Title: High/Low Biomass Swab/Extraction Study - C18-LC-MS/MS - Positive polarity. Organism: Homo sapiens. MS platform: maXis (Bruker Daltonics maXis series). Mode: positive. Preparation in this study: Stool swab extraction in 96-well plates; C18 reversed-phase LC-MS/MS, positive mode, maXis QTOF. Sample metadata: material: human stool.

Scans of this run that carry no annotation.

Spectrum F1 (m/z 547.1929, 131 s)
**large [15-100%]** 337.105 / 233.081 / 338.107
**small [0-15%]** 120.037 / 446.130 / 261.107 / 235.093 / 211.060 / 338.165 / 340.109 / 180.965 / 322.076 / 538.486 / 174.054

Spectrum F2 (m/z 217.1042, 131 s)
**large [15-100%]** 217.105 / 105.034 / 99.045 / 204.040 / 197.012 / 172.097 / 139.074 / 151.940 / 97.066 / 143.999 / 195.049 / 201.117 / 207.059 / 97.027

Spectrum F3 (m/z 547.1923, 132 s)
**large [15-100%]** 337.104 / 338.107 / 233.074
**small [0-15%]** 339.112 / 439.528 / 507.486 / 257.094 / 300.083 / 185.946 / 241.087 / 206.019 / 331.026 / 172.878 / 368.962

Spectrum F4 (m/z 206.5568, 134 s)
**large [15-100%]** 195.050 / 105.034 / 147.114 / 165.063 / 141.978 / 204.054 / 106.044 / 139.001 / 172.100 / 174.955 / 130.085 / 169.991 / 123.080 / 124.008

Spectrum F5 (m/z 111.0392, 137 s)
**large [15-100%]** 88.023 / 87.003 / 93.893 / 100.032 / 111.035 / 99.019 / 97.029
**small [0-15%]** 100.877

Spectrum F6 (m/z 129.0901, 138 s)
**large [15-100%]** 88.955 / 129.093 / 111.082 / 115.998 / 100.048

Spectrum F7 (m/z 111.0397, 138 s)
**large [15-100%]** 99.014 / 97.028 / 106.035 / 88.022 / 92.954 / 87.002 / 83.084 / 91.026

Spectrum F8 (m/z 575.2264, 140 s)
**large [15-100%]** 365.137 / 233.077 / 337.108 / 366.147 / 262.111 / 367.136 / 338.111 / 219.072 / 547.125 / 243.054 / 268.067 / 345.217 / 414.260 / 288.058

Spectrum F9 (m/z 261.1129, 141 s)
**large [15-100%]** 143.996 / 181.053 / 189.088 / 183.086 / 227.084 / 225.048 / 132.063 / 95.047 / 205.090 / 162.002 / 231.089 / 162.035 / 203.070 / 226.138

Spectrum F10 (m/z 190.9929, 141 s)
**large [15-100%]** 130.085 / 167.978 / 87.041 / 163.029 / 146.041 / 107.932 / 166.981 / 150.059 / 179.044 / 106.891 / 133.093 / 167.039 / 159.053 / 149.961

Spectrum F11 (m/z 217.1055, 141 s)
**large [15-100%]** 217.106 / 205.055 / 197.012 / 195.045 / 198.969 / 185.102 / 139.078 / 105.035 / 194.954 / 127.080 / 200.140 / 193.989 / 92.915 / 158.084

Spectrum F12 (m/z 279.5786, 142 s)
**large [15-100%]** 268.070 / 259.067 / 243.019 / 190.096 / 246.929 / 267.091 / 159.000 / 223.051 / 254.002 / 208.053 / 232.054 / 269.081 / 158.069 / 161.131

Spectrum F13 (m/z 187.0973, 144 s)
**large [15-100%]** 187.099 / 169.092 / 123.084 / 141.088 / 151.077 / 151.111 / 154.058 / 95.084 / 176.816 / 145.103 / 152.074 / 169.052 / 171.100 / 145.938

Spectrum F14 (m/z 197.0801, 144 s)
**large [15-100%]** 197.077 / 151.113 / 125.060 / 139.079 / 97.971 / 125.890 / 179.012 / 173.046 / 156.023 / 179.104 / 151.084 / 175.113 / 105.032 / 83.086

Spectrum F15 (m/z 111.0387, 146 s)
**large [15-100%]** 88.024 / 97.033 / 92.049 / 79.018 / 99.021 / 88.951 / 97.013

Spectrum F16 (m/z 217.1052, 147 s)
**large [15-100%]** 217.106 / 105.034 / 139.076 / 197.012 / 188.070 / 195.054 / 125.984 / 135.085 / 161.949 / 97.104 / 92.055 / 215.022 / 106.031 / 137.058

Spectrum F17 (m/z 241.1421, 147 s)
**large [15-100%]** 183.100 / 141.085 / 181.084 / 211.082 / 220.053 / 120.153 / 178.999 / 144.959 / 132.105 / 95.047 / 215.025 / 223.131 / 131.082 / 145.046

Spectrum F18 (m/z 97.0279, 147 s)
**large [15-100%]** 87.001

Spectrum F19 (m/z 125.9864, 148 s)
**large [15-100%]** 84.959 / 112.050 / 111.027 / 109.068 / 102.969 / 125.988
**small [0-15%]** 115.022

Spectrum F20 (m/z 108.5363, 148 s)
**large [15-100%]** 87.003 / 97.989 / 107.021

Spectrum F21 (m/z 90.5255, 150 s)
**large [15-100%]** 88.022 / 79.017 / 79.037
**small [0-15%]** 90.522

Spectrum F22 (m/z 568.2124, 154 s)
**large [15-100%]** 337.104 / 254.100 / 338.106 / 172.096 / 465.129 / 266.981 / 129.060
**small [0-15%]** 253.144 / 172.121 / 335.144 / 475.195 / 546.525 / 281.146 / 251.123

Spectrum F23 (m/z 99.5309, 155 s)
**large [15-100%]** 88.021 / 77.996 / 82.013 / 97.029

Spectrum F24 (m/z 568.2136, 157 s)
**large [15-100%]** 337.103 / 338.108 / 254.099 / 251.119 / 283.151 / 365.136 / 243.094 / 474.229 / 321.220 / 255.105 / 401.053 / 421.686 / 193.084 / 351.059

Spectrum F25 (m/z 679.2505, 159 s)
**large [15-100%]** 365.136 / 337.106
**small [0-15%]** 366.140 / 338.107 / 367.136 / 555.631 / 441.494 / 247.093 / 381.268 / 677.246 / 384.146 / 407.064 / 284.027 / 520.997

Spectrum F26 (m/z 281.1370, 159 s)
**large [15-100%]** 281.136 / 163.044 / 202.034 / 105.030 / 193.079 / 99.118 / 195.173 / 249.752 / 183.022 / 249.067 / 197.105 / 260.096 / 125.099 / 241.124

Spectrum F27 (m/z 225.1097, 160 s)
**large [15-100%]** 225.109 / 85.066 / 200.053 / 109.065 / 151.113 / 97.987 / 161.067 / 201.061 / 130.087 / 173.127 / 109.100 / 191.056 / 125.061 / 127.075

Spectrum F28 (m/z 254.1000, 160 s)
**large [15-100%]** 172.097 / 197.077 / 168.022 / 252.196 / 232.085 / 173.103 / 159.043 / 229.032 / 199.014 / 212.070 / 87.043 / 89.058 / 105.035 / 185.134

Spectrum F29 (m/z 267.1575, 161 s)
**large [15-100%]** 267.157 / 249.156 / 130.014
**small [0-15%]** 151.069 / 223.060 / 247.989 / 133.107 / 172.100 / 161.133 / 129.112 / 170.902 / 149.096 / 248.167 / 232.118

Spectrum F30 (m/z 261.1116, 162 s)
**large [15-100%]** 123.084 / 237.124 / 127.118 / 207.139 / 237.074 / 243.178 / 95.088 / 227.171 / 245.079 / 109.064 / 228.173 / 209.082 / 215.065 / 215.132

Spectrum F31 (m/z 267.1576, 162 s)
**large [15-100%]** 267.157 / 249.150 / 249.116 / 163.087 / 191.099 / 157.043 / 177.056 / 84.042 / 207.065 / 95.086 / 190.118 / 197.077 / 241.068 / 248.161

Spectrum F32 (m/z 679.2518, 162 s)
**large [15-100%]** 365.135 / 337.104 / 366.137 / 503.176
**small [0-15%]** 338.115 / 367.141 / 366.175 / 364.716 / 622.435 / 105.037 / 404.097 / 341.191 / 298.137 / 467.009

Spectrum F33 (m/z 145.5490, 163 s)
**large [15-100%]** 122.016 / 121.966 / 134.040 / 128.002 / 119.057 / 125.028 / 109.100 / 97.991 / 127.035 / 131.000
**small [0-15%]** 143.067

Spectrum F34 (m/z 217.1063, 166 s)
**large [15-100%]** 217.107 / 105.032 / 173.081 / 117.054 / 194.075 / 197.009 / 204.103 / 215.088
**small [0-15%]** 158.085 / 184.067 / 185.091 / 199.056 / 141.107 / 204.052

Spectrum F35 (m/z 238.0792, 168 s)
**large [15-100%]** 238.078 / 163.077 / 169.046 / 219.100 / 233.079 / 181.080 / 167.075 / 139.006 / 167.021 / 91.056 / 207.050 / 144.950 / 105.032
**small [0-15%]** 194.003

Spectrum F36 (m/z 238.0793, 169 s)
**large [15-100%]** 238.079 / 163.075 / 169.048
**small [0-15%]** 127.040 / 197.058 / 164.104 / 171.113 / 181.067 / 164.076 / 168.066 / 131.046 / 215.030 / 198.053 / 167.036

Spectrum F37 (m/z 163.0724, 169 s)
**large [15-100%]** 144.111 / 139.980 / 105.033 / 152.058 / 108.093 / 126.098 / 160.951 / 140.061 / 107.086 / 150.983 / 145.067 / 143.999 / 121.971 / 130.060

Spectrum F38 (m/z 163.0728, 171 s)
**large [15-100%]** 163.074 / 139.982 / 161.069 / 148.059 / 117.000 / 144.115 / 154.060 / 105.035 / 113.964 / 126.099 / 144.959 / 143.996 / 98.105 / 95.016

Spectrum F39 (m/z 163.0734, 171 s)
**large [15-100%]** 139.983 / 163.076 / 105.036 / 98.977 / 80.059 / 117.981 / 157.809 / 145.038 / 152.043 / 142.046 / 127.975 / 149.098 / 88.074 / 118.950

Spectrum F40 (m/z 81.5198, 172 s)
**large [15-100%]** 79.018

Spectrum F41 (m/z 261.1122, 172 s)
**large [15-100%]** 183.100 / 209.154 / 162.017 / 143.996 / 217.099 / 225.146 / 162.136 / 184.102 / 198.079 / 215.064 / 161.065 / 207.103 / 123.080 / 203.036

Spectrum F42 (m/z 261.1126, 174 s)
**large [15-100%]** 225.105 / 204.055 / 162.013 / 224.071 / 209.149 / 183.103 / 218.159 / 249.098 / 101.063 / 121.028 / 242.077 / 145.017 / 175.131 / 193.051

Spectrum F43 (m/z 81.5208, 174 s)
**large [15-100%]** 79.018

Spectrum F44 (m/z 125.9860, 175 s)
**large [15-100%]** 84.960 / 102.989 / 109.104 / 81.031 / 107.086 / 112.986 / 99.003 / 97.099 / 110.975 / 102.973 / 85.914

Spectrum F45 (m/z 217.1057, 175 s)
**large [15-100%]** 217.104 / 155.108 / 105.034 / 195.051 / 204.063 / 138.143 / 109.118 / 194.937 / 179.009 / 176.093 / 113.058 / 99.040 / 104.984 / 161.995

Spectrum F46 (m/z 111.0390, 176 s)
**large [15-100%]** 88.022 / 109.029 / 77.994 / 86.999 / 99.013 / 96.009
**small [0-15%]** 88.076

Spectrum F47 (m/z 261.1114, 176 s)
**large [15-100%]** 261.113 / 221.013 / 209.158 / 190.123 / 207.159 / 235.019 / 135.038 / 251.089 / 133.103 / 172.099 / 163.113 / 139.114 / 143.104 / 184.991

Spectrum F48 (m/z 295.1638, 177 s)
**large [15-100%]** 295.167 / 139.050 / 97.101 / 97.066 / 164.076 / 254.176 / 99.098
**small [0-15%]** 93.030 / 279.156 / 99.044 / 246.101 / 142.986 / 145.012 / 169.049

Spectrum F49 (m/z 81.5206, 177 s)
**large [15-100%]** 79.017
**small [0-15%]** 79.519

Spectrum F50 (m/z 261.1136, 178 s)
**large [15-100%]** 189.115 / 245.137 / 225.109 / 222.111 / 238.955 / 245.179 / 259.090 / 189.092 / 101.063 / 232.939 / 207.136 / 211.960 / 107.084 / 220.023

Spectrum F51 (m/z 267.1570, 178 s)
**large [15-100%]** 267.159 / 249.115 / 186.113
**small [0-15%]** 250.117 / 172.097 / 249.148 / 194.083 / 239.038 / 188.195 / 217.073 / 254.068 / 167.113 / 171.080 / 171.121

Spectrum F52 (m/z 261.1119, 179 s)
**large [15-100%]** 261.111 / 209.153 / 245.142 / 127.115 / 240.137 / 227.166 / 255.083 / 232.121 / 214.139 / 213.084 / 143.105 / 227.124 / 129.035 / 224.044

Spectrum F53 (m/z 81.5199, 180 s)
**large [15-100%]** 79.018
**small [0-15%]** 79.066

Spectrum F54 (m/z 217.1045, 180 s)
**large [15-100%]** 217.103 / 105.033 / 183.101 / 195.056 / 200.075 / 193.004 / 144.034 / 184.056 / 186.074 / 161.024 / 132.058 / 199.134 / 204.052 / 175.060

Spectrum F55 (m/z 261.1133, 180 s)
**large [15-100%]** 177.044 / 197.120 / 204.105 / 143.995 / 227.164 / 198.117 / 228.112 / 191.147 / 97.099 / 184.129 / 215.069 / 219.105 / 203.042 / 161.088

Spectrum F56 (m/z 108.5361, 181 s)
**large [15-100%]** 98.514 / 97.512 / 89.507 / 97.027 / 85.521 / 87.002 / 98.965
**small [0-15%]** 98.781

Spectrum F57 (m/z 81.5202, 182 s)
**large [15-100%]** 79.017 / 79.059
**small [0-15%]** 79.044

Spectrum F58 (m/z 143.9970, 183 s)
**large [15-100%]** 84.961 / 122.020 / 125.987 / 121.968 / 83.063 / 102.069 / 127.076 / 97.998 / 103.047 / 125.093 / 79.053 / 98.101 / 102.967 / 117.983

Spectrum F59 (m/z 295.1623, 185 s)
**large [15-100%]** 295.166 / 139.052 / 121.040 / 182.124
**small [0-15%]** 293.143 / 186.144 / 192.011 / 252.079 / 147.083 / 127.077 / 163.113 / 227.057 / 197.049 / 288.089

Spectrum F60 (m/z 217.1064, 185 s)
**large [15-100%]** 217.105 / 105.033 / 177.983 / 158.085 / 150.025 / 195.048 / 204.051 / 176.074 / 176.936 / 161.067 / 181.119 / 201.061 / 199.103 / 194.937

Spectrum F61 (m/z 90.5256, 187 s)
**large [15-100%]** 79.014 / 88.022 / 90.526 / 88.219

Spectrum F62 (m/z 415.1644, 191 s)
**large [15-100%]** 227.059 / 245.071 / 209.048 / 263.080 / 415.165 / 264.082 / 246.075 / 225.111 / 413.211 / 153.095 / 241.111
**small [0-15%]** 336.157 / 251.095 / 118.046

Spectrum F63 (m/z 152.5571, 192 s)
**large [15-100%]** 93.069 / 123.040 / 93.032 / 125.099 / 111.079 / 149.081 / 139.011 / 147.028 / 107.082 / 95.049 / 127.115 / 95.026 / 136.082 / 124.988

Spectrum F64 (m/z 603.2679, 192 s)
**large [15-100%]** 415.164 / 245.069 / 227.058 / 263.080 / 416.164
**small [0-15%]** 209.049 / 343.103 / 291.121 / 181.049 / 246.072 / 415.328 / 337.109 / 365.137 / 433.177

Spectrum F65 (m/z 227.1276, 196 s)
**large [15-100%]** 191.108 / 149.059 / 209.112 / 208.084 / 121.102 / 127.111 / 99.060 / 173.109 / 217.094 / 125.099 / 85.079 / 203.093 / 209.150 / 155.088

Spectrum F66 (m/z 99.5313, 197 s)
**large [15-100%]** 97.028 / 96.007 / 88.019 / 87.954

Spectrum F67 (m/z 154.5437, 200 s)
**large [15-100%]** 105.034 / 145.018 / 143.034 / 152.041 / 109.101 / 100.990 / 106.038
**small [0-15%]** 110.109 / 113.102 / 144.036 / 137.016 / 98.888 / 109.037 / 134.039

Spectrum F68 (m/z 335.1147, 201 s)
**large [15-100%]** 230.071 / 105.033
**small [0-15%]** 267.053 / 231.071 / 207.056 / 285.065 / 149.060 / 179.002 / 145.018 / 249.045 / 106.038 / 160.992 / 225.065 / 232.070

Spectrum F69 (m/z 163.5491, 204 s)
**large [15-100%]** 105.034 / 139.980 / 140.061 / 119.002 / 140.002 / 110.040 / 155.002 / 123.035 / 101.017 / 119.083 / 151.045 / 145.098 / 95.051 / 144.065

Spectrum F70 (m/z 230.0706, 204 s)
**large [15-100%]** 230.072 / 105.034 / 149.057 / 135.116 / 150.064 / 213.149 / 172.093 / 215.023 / 211.082
**small [0-15%]** 151.069 / 146.135 / 202.071 / 162.094 / 100.989

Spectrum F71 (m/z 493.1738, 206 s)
**large [15-100%]** 301.093 / 283.086 / 267.052 / 281.134 / 283.148 / 459.130 / 265.074 / 282.131 / 319.107 / 303.030 / 493.178 / 285.065 / 240.122 / 273.104

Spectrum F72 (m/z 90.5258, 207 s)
**large [15-100%]** 88.021 / 81.521 / 79.434 / 88.195 / 88.003

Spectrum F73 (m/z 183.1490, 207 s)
**large [15-100%]** 159.969 / 183.152 / 156.140 / 165.090 / 141.959 / 95.088 / 78.877 / 160.060 / 165.114 / 181.079 / 139.060 / 119.089 / 81.071 / 155.107

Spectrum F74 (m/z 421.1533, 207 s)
**large [15-100%]** 421.153 / 229.074 / 247.084 / 212.091 / 419.207 / 230.079 / 211.091 / 211.065 / 295.680 / 272.099 / 364.185 / 169.064 / 282.952 / 233.117

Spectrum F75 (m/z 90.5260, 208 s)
**large [15-100%]** 79.019 / 88.021 / 87.872 / 87.002

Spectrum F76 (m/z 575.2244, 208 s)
**large [15-100%]** 365.135 / 337.106 / 366.136 / 416.147 / 233.073 / 293.217
**small [0-15%]** 263.114 / 561.783 / 337.213 / 500.482 / 419.166 / 283.049 / 125.094 / 330.162

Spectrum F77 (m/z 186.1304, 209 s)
**large [15-100%]** 163.114 / 145.106 / 160.057 / 173.066 / 152.048 / 165.063 / 182.135 / 99.066 / 163.029 / 163.135 / 165.115 / 127.095 / 169.083 / 139.119

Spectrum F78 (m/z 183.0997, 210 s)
**large [15-100%]** 123.078 / 159.970 / 159.028 / 124.059 / 141.960 / 125.064 / 159.063 / 97.971 / 137.058 / 183.102 / 175.088 / 113.962 / 162.018 / 119.044

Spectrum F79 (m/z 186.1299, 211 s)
**large [15-100%]** 163.111 / 127.096 / 145.106 / 186.130 / 163.029 / 181.124 / 171.108 / 159.120 / 164.066 / 169.088 / 144.957 / 146.026 / 89.041 / 178.082

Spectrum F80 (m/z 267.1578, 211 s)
**large [15-100%]** 267.157 / 239.005 / 153.097 / 172.092 / 236.139 / 152.088 / 99.042 / 223.140 / 227.055 / 255.125 / 162.129 / 179.134 / 121.102 / 203.076

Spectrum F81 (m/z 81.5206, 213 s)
**large [15-100%]** 79.019
**small [0-15%]** 76.410

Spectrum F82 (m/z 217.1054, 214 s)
**large [15-100%]** 217.105 / 105.036 / 197.088 / 212.064 / 207.075 / 203.039 / 199.131 / 195.148 / 152.001 / 198.050 / 205.050 / 183.107 / 205.101 / 176.082

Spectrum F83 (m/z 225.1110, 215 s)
**large [15-100%]** 225.113 / 105.037 / 207.137 / 99.008 / 161.096 / 187.027 / 84.086 / 181.120 / 151.116 / 110.105 / 217.120 / 91.054 / 205.118 / 207.103

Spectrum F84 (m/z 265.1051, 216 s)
**large [15-100%]** 265.108 / 263.126 / 178.064 / 206.141 / 105.028 / 207.102 / 235.099 / 200.086 / 243.058 / 81.042 / 149.098 / 237.080 / 99.044 / 179.004

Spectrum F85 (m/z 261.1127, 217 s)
**large [15-100%]** 160.992 / 178.069 / 154.070 / 192.099 / 95.082 / 211.066 / 109.033 / 164.992 / 251.111 / 232.090 / 258.074 / 87.046 / 127.091 / 178.048

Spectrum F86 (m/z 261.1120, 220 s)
**large [15-100%]** 97.068 / 159.100 / 227.167 / 215.128 / 250.110 / 90.992 / 204.975 / 243.175 / 180.070 / 133.104 / 243.085 / 256.928 / 259.081 / 184.075

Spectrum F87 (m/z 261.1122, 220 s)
**large [15-100%]** 261.113 / 105.032 / 184.796 / 215.077 / 197.166 / 203.030 / 121.100 / 173.121 / 163.006 / 190.979 / 197.116 / 257.046 / 187.065 / 216.057

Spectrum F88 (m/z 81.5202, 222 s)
**large [15-100%]** 79.017

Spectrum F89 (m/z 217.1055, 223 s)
**large [15-100%]** 217.104 / 105.035 / 87.043 / 186.057 / 173.087 / 196.085 / 160.992 / 202.085 / 158.094 / 172.076 / 193.106 / 156.064 / 194.069 / 204.051

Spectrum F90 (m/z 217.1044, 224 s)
**large [15-100%]** 195.051 / 217.106 / 105.036 / 137.105 / 204.063 / 160.997 / 121.992 / 174.188 / 118.048 / 175.076 / 111.915 / 186.066 / 126.988 / 106.031

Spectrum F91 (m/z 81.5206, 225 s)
**large [15-100%]** 79.018
**small [0-15%]** 79.657
